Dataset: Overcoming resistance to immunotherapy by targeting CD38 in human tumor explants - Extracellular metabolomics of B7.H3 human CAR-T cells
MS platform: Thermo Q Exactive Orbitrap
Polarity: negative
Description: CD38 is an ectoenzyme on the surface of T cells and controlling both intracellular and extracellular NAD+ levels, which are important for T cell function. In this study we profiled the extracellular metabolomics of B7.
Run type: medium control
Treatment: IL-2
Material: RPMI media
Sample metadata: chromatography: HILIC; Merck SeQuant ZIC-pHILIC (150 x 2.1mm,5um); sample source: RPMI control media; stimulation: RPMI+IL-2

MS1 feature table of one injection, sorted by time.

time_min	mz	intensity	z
5.32	98.024	6.2e5	-
5.32	285.025	2.6e5	-
5.34	129.019	2.3e6	-
5.34	137.024	4.7e5	-
5.34	390.130	2.9e5	-
5.36	263.051	3.5e5	-
5.36	507.202	3.1e5	-
5.38	142.051	1.3e6	-
5.38	171.077	7.2e5	-
5.38	219.175	3.5e5	-
5.38	140.035	2.9e5	-
5.39	111.008	9.5e5	-
5.39	189.057	8.8e5	-
5.39	183.029	3.3e5	-
5.39	188.939	2.9e5	-
5.41	448.162	6.4e5	-
5.41	171.012	6.3e5	-
5.41	288.107	4.2e5	-
5.41	289.155	3.0e5	-
5.41	152.035	2.9e5	-
5.43	246.954	4.3e5	-
5.43	190.051	3.7e5	-
5.43	242.103	3.0e5	-
5.45	302.068	1.2e6	1
5.45	180.103	6.9e5	-
5.45	183.006	5.8e5	-
5.45	130.101	5.5e5	-
5.45	173.026	5.4e5	-
5.45	85.029	5.3e5	-
5.45	99.008	5.2e5	-
5.45	248.973	3.8e5	-
5.45	173.957	3.3e5	-
5.45	172.098	2.8e5	-
5.45	207.077	2.8e5	-
5.45	174.954	2.7e5	-
5.45	185.003	2.5e5	-
5.47	328.980	2.3e6	-
5.47	278.124	1.5e6	1
5.47	130.126	1.2e6	-
5.47	250.007	1.2e6	-
5.47	130.095	1.0e6	-
5.47	217.052	9.9e5	-
5.47	301.072	4.6e5	-
5.47	321.063	4.1e5	-
5.47	198.113	4.0e5	-
5.47	356.079	3.3e5	-
5.47	499.138	2.8e5	-
5.47	396.113	2.7e5	-
5.47	237.061	2.5e5	-
5.47	113.060	2.4e5	-
5.49	154.947	8.8e5	-
5.49	327.984	6.2e5	-
5.49	217.035	3.9e5	-
5.49	275.057	3.8e5	-
5.49	225.096	3.0e5	-
5.49	226.075	2.8e5	-
5.49	301.056	2.8e5	-
5.49	265.057	2.6e5	-
5.49	88.040	2.4e5	-
5.49	242.024	2.4e5	-
5.51	103.015	1.5e6	-
5.51	170.079	1.3e6	-
5.51	165.040	7.5e5	-
5.51	390.157	4.8e5	-
5.51	353.049	4.7e5	-
5.51	413.083	2.8e5	-
5.51	216.056	2.7e5	-
5.51	371.062	2.5e5	-
5.53	257.030	9.6e5	1
5.53	91.029	6.0e5	-
5.53	150.023	4.7e5	-
5.53	232.134	3.8e5	-
5.53	141.019	3.3e5	-
5.53	299.040	3.0e5	-
5.53	214.108	3.0e5	-
5.53	300.039	2.9e5	-
5.55	131.084	2.2e6	1
5.55	146.045	1.7e6	-
5.55	130.048	1.3e6	-
5.55	130.104	8.3e5	-
5.55	136.101	6.8e5	-
5.55	130.076	6.7e5	-
5.55	317.101	5.7e5	-
5.55	240.028	5.7e5	-
5.55	98.024	5.6e5	-
5.55	80.012	4.8e5	-
5.55	319.097	3.0e5	-
5.55	685.202	2.9e5	-
5.55	329.051	2.6e5	-
5.55	137.035	2.5e5	-
5.57	135.945	2.3e6	-
5.57	130.081	2.2e6	-
5.57	216.087	1.5e6	1
5.57	158.082	1.1e6	-
5.57	130.071	9.6e5	-
5.57	130.102	9.4e5	-
5.57	463.035	8.2e5	1
5.57	130.096	7.3e5	-
5.57	188.092	5.6e5	-
5.57	169.098	4.7e5	-
5.57	289.056	4.4e5	-
5.57	463.072	3.9e5	-
5.57	161.045	3.1e5	-
5.57	289.985	2.5e5	-
5.57	89.001	2.5e5	-
5.57	184.097	2.5e5	-
5.59	283.163	1.2e6	-
5.59	200.092	4.4e5	-
5.59	133.031	3.4e5	-
5.59	357.046	3.4e5	-
5.60	103.040	2.0e6	-
5.60	242.139	1.7e6	1
5.62	224.092	2.0e6	-
5.62	130.127	8.7e5	-
5.62	89.021	8.6e5	-
5.62	162.960	7.1e5	-
5.62	304.052	6.4e5	-
5.64	276.044	2.9e5	-
5.64	196.097	2.4e5	-
5.68	276.931	2.4e5	-
5.70	237.124	2.4e6	-
5.70	310.096	6.6e5	-
5.70	174.077	2.8e5	-
5.74	294.178	6.5e5	-
5.74	200.061	5.1e5	-
5.76	228.931	5.0e5	-
5.76	122.967	4.0e5	-
5.76	131.093	3.8e5	-
5.76	333.091	3.8e5	-
5.78	201.057	1.7e6	-
5.78	115.020	1.3e6	-
5.78	281.150	3.2e5	-
5.78	101.060	2.5e5	-
5.80	187.033	4.2e5	-
5.80	294.903	2.4e5	-
5.82	256.028	4.6e5	-
5.85	89.047	3.1e5	-
5.87	261.078	4.7e5	-
5.89	201.040	3.4e5	-
5.89	270.061	2.5e5	-
5.91	240.028	4.4e5	-
5.91	89.015	2.6e5	-
5.91	206.067	2.5e5	-
5.93	130.071	8.2e5	-
5.93	242.101	6.5e5	-
5.93	258.920	6.1e5	-
5.93	130.078	5.8e5	-
5.93	366.963	5.4e5	-
5.93	123.902	5.0e5	-
5.93	142.087	4.4e5	-
5.93	233.083	3.2e5	-
5.93	228.051	3.1e5	-
5.93	507.202	3.0e5	-
5.93	173.957	2.4e5	-
5.95	306.054	2.0e6	1
5.95	132.091	2.0e6	1
5.95	272.883	6.9e5	-
5.95	237.004	4.6e5	-
5.95	271.974	4.5e5	-
5.95	238.127	4.2e5	-
5.95	236.008	3.0e5	-
5.95	256.046	2.7e5	-
5.97	409.025	3.3e5	-
5.97	351.019	2.9e5	-
5.99	131.084	2.0e6	-
5.99	244.063	1.3e6	-
5.99	130.127	9.5e5	-
5.99	128.072	8.6e5	-
5.99	130.095	8.6e5	-
5.99	403.068	7.7e5	-
5.99	287.989	6.9e5	-
5.99	294.993	5.3e5	-
5.99	298.989	4.4e5	-
5.99	170.997	4.4e5	-
5.99	258.134	3.1e5	-
6.01	288.985	2.0e6	-
6.01	132.093	1.6e6	-
6.01	156.103	1.0e6	-
6.01	269.978	9.3e5	-
6.01	130.048	8.4e5	-
6.01	71.014	7.7e5	-
6.01	344.975	5.9e5	-
6.01	160.061	5.8e5	-
6.01	114.024	5.7e5	-
6.01	246.033	4.7e5	-
6.01	136.101	4.6e5	-
6.01	243.066	4.3e5	-
6.01	347.027	4.1e5	-
6.01	176.092	3.8e5	-
6.01	272.971	3.7e5	-
6.01	240.051	3.5e5	-
6.01	267.073	3.4e5	-
6.01	133.031	3.1e5	-
6.03	178.072	8.6e5	-
6.03	348.952	7.9e5	1
6.03	130.104	6.7e5	-
6.03	269.050	6.4e5	-
6.03	336.898	3.8e5	-
6.03	212.090	3.6e5	-
6.03	170.118	3.5e5	-
